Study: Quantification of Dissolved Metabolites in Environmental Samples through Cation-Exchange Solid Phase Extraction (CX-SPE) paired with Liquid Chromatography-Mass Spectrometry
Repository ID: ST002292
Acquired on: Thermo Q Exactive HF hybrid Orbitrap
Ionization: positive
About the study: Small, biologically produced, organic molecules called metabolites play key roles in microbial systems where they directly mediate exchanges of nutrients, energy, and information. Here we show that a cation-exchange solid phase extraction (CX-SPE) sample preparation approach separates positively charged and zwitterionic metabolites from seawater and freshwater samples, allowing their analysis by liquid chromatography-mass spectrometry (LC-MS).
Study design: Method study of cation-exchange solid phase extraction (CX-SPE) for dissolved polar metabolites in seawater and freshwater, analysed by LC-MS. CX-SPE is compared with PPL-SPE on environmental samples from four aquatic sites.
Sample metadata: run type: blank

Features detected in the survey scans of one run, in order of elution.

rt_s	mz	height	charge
93	91.042	2.0e4	-
93	151.032	2.0e4	-
93	137.082	1.7e4	-
94	272.185	5.8e4	-
94	297.161	4.5e4	-
94	331.201	3.4e4	-
94	362.170	3.0e4	-
94	247.166	2.8e4	-
94	506.039	2.5e4	-
94	391.190	2.3e4	-
94	121.076	1.7e4	-
95	208.154	1.1e5	-
95	322.051	9.0e4	-
95	608.102	5.3e4	-
95	239.110	4.5e4	-
95	195.138	4.5e4	-
95	281.117	3.4e4	-
95	416.175	3.3e4	-
95	182.129	2.6e4	-
95	121.029	2.3e4	-
95	332.186	2.2e4	-
95	388.211	2.2e4	-
96	243.149	6.0e4	-
96	236.186	4.4e4	-
96	296.186	4.0e4	-
96	239.164	3.4e4	-
96	273.147	3.3e4	-
96	258.206	3.2e4	-
96	171.138	3.2e4	-
96	313.143	2.8e4	-
96	200.128	2.6e4	-
97	191.164	1.1e5	-
97	163.075	8.8e4	-
97	235.154	4.2e4	-
97	288.217	4.0e4	-
97	157.122	3.7e4	-
97	284.186	3.7e4	-
97	280.212	3.3e4	-
97	286.201	3.1e4	-
97	217.122	2.9e4	-
97	279.159	2.5e4	-
97	358.201	2.4e4	-
97	260.150	2.3e4	-
98	228.136	8.2e4	-
98	192.138	7.6e4	-
98	259.148	6.9e4	-
98	239.128	5.7e4	-
98	139.112	5.5e4	-
98	197.154	3.0e4	-
98	314.176	2.7e4	-
98	216.159	2.6e4	-
98	153.127	2.4e4	-
98	306.170	2.3e4	-
98	197.117	2.3e4	-
98	280.191	2.2e4	-
98	227.183	2.2e4	-
99	172.170	5.4e4	-
99	105.034	3.6e4	-
99	171.101	3.4e4	-
99	87.045	2.6e4	-
99	177.148	7.5e4	-
99	111.081	5.8e4	-
99	181.122	5.5e4	-
99	225.094	4.7e4	-
99	95.050	3.5e4	-
99	280.121	3.5e4	-
99	226.144	3.1e4	-
99	258.170	3.1e4	-
99	179.035	3.1e4	-
99	219.138	3.0e4	-
99	177.113	2.5e4	-
99	216.095	2.4e4	-
99	267.102	2.3e4	-
100	224.186	9.2e4	-
100	252.217	6.8e4	-
100	225.148	4.1e4	-
100	244.154	2.9e4	-
101	264.069	1.2e5	-
101	169.086	5.3e4	-
101	183.138	5.1e4	-
101	234.134	5.1e4	-
101	173.081	4.8e4	-
101	165.091	3.3e4	-
101	105.070	3.2e4	-
101	119.086	3.2e4	-
101	81.070	2.6e4	-
101	254.175	2.6e4	-
101	264.159	2.4e4	-
101	383.400	2.3e4	-
102	257.233	9.1e4	-
102	149.060	8.1e4	-
102	115.076	6.9e4	-
102	123.081	6.7e4	-
102	339.621	6.3e4	-
102	151.112	5.7e4	-
102	382.441	5.3e4	-
102	147.102	5.1e4	-
102	274.201	4.8e4	-
102	205.122	4.3e4	-
102	113.060	3.3e4	-
102	262.165	3.3e4	-
102	111.044	2.7e4	-
102	366.211	2.6e4	-
103	145.122	5.4e4	-
103	148.097	5.1e4	-
103	213.160	4.9e4	-
103	123.117	4.6e4	-
103	227.164	4.3e4	-
103	211.133	4.2e4	-
103	203.107	4.0e4	-
103	447.161	3.8e4	-
103	225.196	3.7e4	-
103	211.097	3.5e4	-
103	136.112	3.4e4	-
103	141.091	2.7e4	-
103	174.112	2.6e4	-
103	133.101	2.6e4	-
104	222.149	9.5e4	-
104	191.107	7.9e4	-
104	164.107	6.5e4	-
104	342.080	6.4e4	-
104	197.100	6.1e4	-
104	288.228	5.0e4	-
104	324.213	3.8e4	-
104	232.170	3.8e4	-
104	189.091	3.4e4	-
104	150.128	3.0e4	-
104	248.128	3.0e4	-
104	260.128	2.8e4	-
104	177.091	2.4e4	-
104	315.301	2.4e4	-
105	209.154	6.0e4	-
105	145.134	5.0e4	-
105	169.122	4.9e4	-
105	121.101	4.1e4	-
105	220.133	4.0e4	-
105	352.233	3.3e4	-
105	416.215	2.9e4	-
105	227.362	2.6e4	-
105	213.148	2.4e4	-
106	155.107	6.1e4	-
106	290.233	4.5e4	-
106	137.096	3.9e4	-
106	161.096	3.8e4	-
106	127.112	2.5e4	-
107	131.107	1.1e5	-
107	166.144	1.1e5	-
107	183.102	9.7e4	-
107	302.244	8.5e4	-
107	179.128	8.4e4	-
107	95.086	8.3e4	-
107	89.071	6.9e4	-
107	97.065	5.8e4	-
107	289.248	5.8e4	-
107	204.102	4.8e4	-
107	172.146	4.0e4	-
107	506.205	3.2e4	-
107	238.180	2.9e4	-
107	613.245	2.6e4	-
108	432.281	1.2e5	-
108	117.091	1.1e5	-
108	109.102	1.1e5	-
108	150.091	9.5e4	-
108	246.170	5.6e4	-
108	207.149	4.6e4	-
108	209.099	4.0e4	-
108	208.097	3.5e4	-
108	217.191	3.3e4	-
108	177.127	3.1e4	-
108	302.138	3.0e4	-
108	144.928	2.9e4	-
108	250.144	2.5e4	-
108	159.149	2.5e4	-
109	154.123	1.0e5	-
109	204.138	6.4e4	-
109	163.112	4.6e4	-
109	252.207	3.1e4	-
109	214.180	2.8e4	-
109	195.084	2.4e4	-
110	158.096	8.2e4	-
110	262.144	6.7e4	-
110	137.107	5.7e4	-
110	156.138	5.5e4	-
110	190.123	5.1e4	-
110	175.075	3.7e4	-
110	353.207	3.7e4	-
110	168.065	3.1e4	-
110	512.503	2.5e4	-
111	187.075	1.1e5	-
111	176.107	9.7e4	-
111	242.223	7.3e4	-
111	286.157	7.1e4	-
111	358.207	3.4e4	-
111	218.117	2.8e4	-
112	161.060	1.1e5	-
112	149.096	9.5e4	-
112	216.159	7.1e4	-
112	206.118	5.0e4	-
112	131.118	4.5e4	-
112	156.081	4.4e4	-
112	179.118	4.3e4	-
112	93.070	3.6e4	-
112	230.118	3.4e4	-
112	140.118	3.0e4	-
112	223.154	2.6e4	-
113	152.128	8.8e4	-
113	198.149	8.3e4	-
113	154.097	7.8e4	-
113	210.170	6.8e4	-
113	314.181	6.0e4	-
113	134.097	4.1e4	-
113	133.084	3.6e4	-
113	287.162	3.4e4	-
113	372.259	2.6e4	-
114	193.134	8.1e4	-
114	240.182	7.6e4	-
114	187.079	7.6e4	-
114	134.090	7.4e4	-
114	182.139	6.2e4	-
114	152.071	6.0e4	-
114	157.134	5.9e4	-
114	196.133	3.1e4	-
114	467.147	2.9e4	-
114	208.170	2.8e4	-
114	217.107	2.6e4	-
114	169.097	2.2e4	-
115	327.201	1.1e5	-
115	212.164	7.3e4	-
115	371.229	4.3e4	-
115	302.196	3.8e4	-
115	162.103	3.6e4	-
115	238.144	2.8e4	-
115	301.177	2.5e4	-
115	277.155	2.4e4	-
115	180.138	6.2e4	-
115	121.029	4.0e4	-
115	169.134	3.7e4	-
115	229.032	3.6e4	-
115	398.125	3.1e4	-
115	372.961	3.1e4	-
115	115.095	2.8e4	-
115	226.108	2.7e4	-
115	117.066	2.5e4	-
115	153.077	2.3e4	-
117	187.144	1.1e5	-
117	188.107	9.6e4	-
117	144.081	6.2e4	-
117	236.081	2.9e4	-
117	202.086	2.8e4	-
117	139.098	2.6e4	-
117	252.138	2.5e4	-
117	121.065	5.0e4	-
117	348.134	4.6e4	-
117	345.181	2.7e4	-
118	328.233	6.1e4	-
118	667.162	4.3e4	-
118	179.128	3.9e4	-
118	298.186	3.2e4	-
118	722.509	3.2e4	-
118	399.972	3.1e4	-
118	235.118	3.1e4	-
118	680.480	2.4e4	-
119	125.096	8.1e4	-
119	130.065	7.8e4	-
119	343.295	6.6e4	-
119	107.086	5.1e4	-
119	200.164	4.3e4	-
119	186.149	4.1e4	-
119	120.081	4.0e4	-
119	222.113	3.7e4	-
119	316.175	3.6e4	-
119	210.149	3.4e4	-
119	61.048	2.7e4	-
119	258.156	2.7e4	-
119	109.065	2.6e4	-
119	475.297	2.5e4	-
119	105.034	2.2e4	-
120	148.076	9.8e4	-
120	381.238	3.9e4	-
120	68.050	3.6e4	-
120	268.061	3.5e4	-
120	151.092	3.1e4	-
120	298.176	2.8e4	-
120	177.102	2.6e4	-
121	244.133	5.8e4	-
121	304.132	5.6e4	-
121	85.065	4.1e4	-
121	266.161	3.2e4	-
121	466.982	3.0e4	-
121	591.403	2.9e4	-
121	371.327	2.1e4	-
122	298.155	1.2e5	1
122	248.186	1.1e5	-
122	166.123	1.0e5	-
122	318.170	5.6e4	-
122	192.102	5.5e4	-
122	257.165	4.6e4	-
122	260.959	4.5e4	-
122	226.090	4.4e4	-
122	89.080	3.9e4	-
122	297.160	3.4e4	-
122	479.149	3.1e4	-
122	446.260	2.8e4	-
122	289.249	2.4e4	-
123	185.117	5.4e4	-
123	153.102	4.4e4	-
123	358.234	3.8e4	-
123	202.144	3.7e4	-
123	173.129	2.8e4	-
124	128.107	8.8e4	-
124	111.044	5.9e4	-
124	224.071	4.0e4	-
124	171.102	3.6e4	-
124	214.143	3.0e4	-
124	160.133	2.4e4	-
124	247.166	2.4e4	-
124	236.081	2.4e4	-
124	226.144	2.1e4	-
125	174.091	5.7e4	-
125	274.201	3.1e4	-
125	155.087	2.7e4	-
125	93.070	2.6e4	-
125	142.098	2.3e4	-
125	128.071	2.3e4	-
125	75.094	1.8e4	-
126	198.055	6.8e4	-
126	332.255	3.2e4	-
126	191.092	3.1e4	-
126	215.139	2.2e4	-
126	230.118	2.1e4	-
127	206.081	4.0e4	-
127	154.050	3.7e4	-
127	102.067	3.2e4	-
127	226.122	2.8e4	-
127	398.994	2.7e4	-
128	171.055	9.4e4	-
128	216.159	3.7e4	-
128	274.212	2.5e4	-
128	117.066	2.3e4	-
128	308.197	2.3e4	-
128	154.097	2.2e4	-
128	208.170	2.2e4	-
129	230.970	1.2e5	-
129	405.053	7.2e4	-
129	402.234	5.5e4	-
129	120.056	5.4e4	-
129	133.086	4.9e4	-
129	134.071	4.6e4	-
129	123.055	4.3e4	-
129	369.135	2.9e4	-
129	134.097	2.8e4	-
129	84.045	2.6e4	-
129	86.097	2.5e4	-
129	108.056	2.0e4	-
130	442.058	8.1e4	-
130	96.056	7.7e4	-
130	145.076	7.2e4	-
130	112.062	6.9e4	-
130	271.996	5.8e4	-
130	177.113	4.5e4	-
130	143.118	3.4e4	-
130	134.060	3.2e4	-
130	653.145	3.1e4	-
130	226.050	2.7e4	-
130	178.058	2.6e4	-
130	121.076	2.6e4	-
130	146.118	2.5e4	-
131	165.102	8.0e4	-
131	398.125	3.0e4	-
131	93.034	2.5e4	-
131	131.163	2.3e4	-
131	91.042	1.9e4	-
131	105.045	1.2e5	-
131	122.060	4.6e4	-
131	163.087	3.2e4	-
131	179.036	2.5e4	-
132	131.060	1.1e5	-
132	137.071	9.3e4	-
132	324.077	9.1e4	-
132	158.097	3.1e4	-
132	175.098	2.4e4	-
132	183.149	1.8e4	-
133	225.160	1.0e5	-
133	284.197	9.1e4	-
133	242.045	3.3e4	-
133	165.139	2.0e4	-
134	227.175	9.9e4	-
134	155.107	6.9e4	-
134	200.128	6.1e4	-
134	178.086	6.0e4	-
134	155.118	4.3e4	-
134	202.180	4.2e4	-
134	151.032	3.5e4	-
134	121.029	2.7e4	-
134	207.124	2.6e4	-
134	194.129	2.6e4	-
134	153.077	2.6e4	-
134	127.050	2.1e4	-
135	156.102	1.2e5	-
135	201.066	1.1e5	-
